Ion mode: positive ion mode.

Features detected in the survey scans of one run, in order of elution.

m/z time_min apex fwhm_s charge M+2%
176.966 19.02 5.1e0 5 - -
161.003 19.02 5.1e0 5 - -
107.070 19.02 5.1e0 6 - -
183.974 19.03 6.1e0 3 - -
101.958 19.03 2.0e0 7 - -
128.949 19.06 2.2e1 3 - -
436.805 19.06 3.0e0 8 - -
143.962 19.08 4.2e1 6 - -
107.955 19.08 2.4e1 13 - -
287.844 19.08 8.1e0 2 - -
107.085 19.08 3.0e0 5 - -
153.114 19.08 2.0e0 5 - -
126.938 19.08 5.4e0 4 - -
179.075 19.08 3.0e0 5 - -
112.957 19.09 4.1e0 4 - -
194.928 19.09 3.0e0 3 - -
258.879 19.10 1.8e1 4 - -
156.963 19.10 1.0e1 4 - -
304.884 19.10 9.5e0 5 - -
213.920 19.10 6.1e0 3 - -
420.807 19.10 2.0e0 6 - -
133.965 19.10 2.0e0 6 - -
118.945 19.11 7.1e1 17 - -
111.032 19.11 2.9e1 9 - -
210.922 19.11 1.3e1 5 - -
186.010 19.12 2.0e0 3 - -
159.963 19.13 1.7e1 5 - -
175.045 19.13 5.1e0 5 - -
164.953 19.14 7.1e0 4 - -
100.929 19.14 5.1e0 3 - -
391.787 19.14 2.0e0 4 - -
128.944 19.15 1.5e1 6 - -
134.990 19.15 6.2e0 3 - -
338.822 19.16 1.0e1 5 - -
135.952 19.17 6.0e1 5 - -
422.776 19.17 3.0e0 3 - -
303.888 19.18 9.9e0 5 - -
193.935 19.19 2.6e1 4 - -
523.720 19.19 2.0e0 4 - -
146.940 19.19 3.5e1 6 - -
